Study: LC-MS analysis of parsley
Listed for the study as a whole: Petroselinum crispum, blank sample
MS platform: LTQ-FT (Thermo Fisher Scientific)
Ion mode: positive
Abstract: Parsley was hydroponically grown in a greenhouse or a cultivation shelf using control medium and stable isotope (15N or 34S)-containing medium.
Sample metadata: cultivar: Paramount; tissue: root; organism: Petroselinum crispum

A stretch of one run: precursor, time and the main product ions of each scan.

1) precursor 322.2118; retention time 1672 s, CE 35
{"msms": [[234.151, 43], [251.128, 39], [305.210, 100]]}

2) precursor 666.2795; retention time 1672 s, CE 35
{"msms": [[489.089, 38], [504.149, 100], [528.472, 47], [534.161, 41], [537.018, 57], [540.922, 95], [547.796, 27], [558.589, 33], [639.531, 44], [647.739, 36]]}

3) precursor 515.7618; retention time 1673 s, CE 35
{"msms": [[308.215, 13], [351.272, 14], [353.138, 18], [386.427, 12], [397.144, 100], [451.059, 15], [497.265, 46], [498.346, 46], [506.156, 13], [507.048, 14]]}

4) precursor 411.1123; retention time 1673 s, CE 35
{"msms": [[231.176, 23], [249.041, 13], [292.316, 9], [293.208, 9], [374.442, 9], [375.212, 10], [380.213, 49], [381.117, 47], [392.260, 15], [392.980, 100]]}

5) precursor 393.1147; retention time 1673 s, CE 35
{"msms": [[149.099, 34], [231.036, 31], [261.030, 100], [275.040, 83], [278.939, 12], [280.138, 10], [313.206, 15], [347.210, 9], [357.360, 8], [375.284, 40]]}

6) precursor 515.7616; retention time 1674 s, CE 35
{"msms": [[353.280, 27], [397.090, 100], [398.104, 17], [445.116, 16], [471.503, 11], [479.318, 13], [480.284, 12], [497.105, 60], [498.390, 26], [504.273, 12]]}

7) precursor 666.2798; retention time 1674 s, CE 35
{"msms": [[189.999, 42], [308.320, 34], [349.187, 70], [432.473, 44], [488.341, 79], [489.355, 36], [543.376, 49], [551.403, 54], [622.233, 36], [648.301, 100]]}

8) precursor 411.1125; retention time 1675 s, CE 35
{"msms": [[231.082, 19], [248.946, 13], [264.180, 6], [290.992, 6], [374.288, 17], [375.143, 14], [380.191, 17], [381.201, 35], [391.757, 5], [393.036, 100]]}

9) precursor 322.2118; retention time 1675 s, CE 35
{"msms": [[234.167, 47], [235.167, 17], [251.127, 42], [252.170, 17], [305.220, 100], [306.205, 49]]}

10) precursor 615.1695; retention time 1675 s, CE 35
{"msms": [[272.083, 27], [379.085, 63], [437.026, 33], [481.107, 35], [482.177, 39], [483.074, 51], [496.289, 100], [497.292, 74], [588.744, 40], [596.718, 67]]}

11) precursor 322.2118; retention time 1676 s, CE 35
{"msms": [[234.156, 45], [235.234, 17], [251.184, 42], [252.159, 17], [305.242, 100], [306.237, 52]]}

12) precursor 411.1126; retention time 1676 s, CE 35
{"msms": [[213.172, 8], [231.045, 16], [249.052, 13], [277.175, 6], [278.997, 5], [351.074, 5], [375.284, 11], [380.197, 26], [381.167, 41], [392.876, 100]]}

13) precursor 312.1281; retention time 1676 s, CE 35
{"msms": [[248.927, 100], [294.038, 5], [294.849, 22]]}

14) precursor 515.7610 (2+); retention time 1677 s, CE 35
{"msms": [[308.178, 55], [322.335, 68], [387.300, 27], [411.339, 24], [480.327, 32], [485.430, 25], [498.204, 100], [504.244, 22], [505.316, 32], [731.160, 24]]}

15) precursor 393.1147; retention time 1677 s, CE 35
{"msms": [[149.039, 19], [150.099, 12], [230.949, 23], [261.138, 66], [275.088, 100], [312.181, 10], [313.111, 12], [357.178, 8], [375.147, 39], [384.093, 8]]}

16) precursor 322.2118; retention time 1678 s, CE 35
{"msms": [[234.175, 45], [235.137, 16], [251.151, 40], [252.209, 14], [305.227, 100], [306.222, 50]]}

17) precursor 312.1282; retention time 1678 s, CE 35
{"msms": [[248.907, 100], [294.703, 26]]}

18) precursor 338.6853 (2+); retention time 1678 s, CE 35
{"msms": [[234.193, 24], [250.260, 35], [252.861, 17], [262.390, 16], [293.249, 15], [302.367, 16], [306.290, 78], [320.232, 95], [321.311, 100], [329.617, 34]]}

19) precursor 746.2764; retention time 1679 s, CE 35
{"msms": [[234.255, 5], [322.344, 100], [614.294, 10]]}

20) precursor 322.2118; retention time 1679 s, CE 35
{"msms": [[234.219, 13], [235.146, 32], [236.230, 6], [251.199, 9], [252.177, 29], [253.182, 5], [268.189, 97], [306.185, 100], [307.273, 18]]}

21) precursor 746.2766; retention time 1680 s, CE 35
{"msms": [[234.183, 10], [251.020, 4], [305.280, 6], [322.242, 100], [596.449, 4], [614.132, 6], [628.097, 7], [635.303, 10], [676.528, 5], [728.431, 6]]}

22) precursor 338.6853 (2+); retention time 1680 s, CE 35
{"msms": [[248.915, 11], [252.300, 18], [267.119, 11], [293.217, 17], [294.996, 15], [302.105, 16], [306.337, 41], [320.039, 55], [321.093, 100], [322.302, 18]]}

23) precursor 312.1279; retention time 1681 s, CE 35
{"msms": [[248.876, 100], [294.231, 8], [294.953, 22]]}

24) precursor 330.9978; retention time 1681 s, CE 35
{"msms": [[167.975, 4], [213.097, 4], [253.039, 7], [289.926, 100], [312.153, 11], [313.096, 9]]}

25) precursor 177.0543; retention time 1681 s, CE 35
{"msms": [[144.952, 100]]}

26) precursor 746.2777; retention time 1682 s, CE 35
{"msms": [[234.213, 16], [251.145, 4], [322.356, 100], [409.396, 5], [482.366, 5], [614.472, 5], [709.980, 4], [728.567, 6]]}

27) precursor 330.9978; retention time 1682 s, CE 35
{"msms": [[289.904, 100], [312.186, 14], [313.274, 11]]}

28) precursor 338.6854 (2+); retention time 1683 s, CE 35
{"msms": [[177.057, 14], [252.042, 33], [274.225, 17], [292.081, 18], [293.056, 16], [306.216, 73], [307.283, 14], [320.201, 86], [321.255, 100], [329.620, 32]]}

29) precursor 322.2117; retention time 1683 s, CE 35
{"msms": [[234.147, 11], [235.144, 32], [236.194, 5], [251.182, 9], [252.139, 31], [253.107, 5], [268.174, 88], [306.175, 100], [307.250, 17]]}

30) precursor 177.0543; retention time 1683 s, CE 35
{"msms": [[144.940, 100]]}
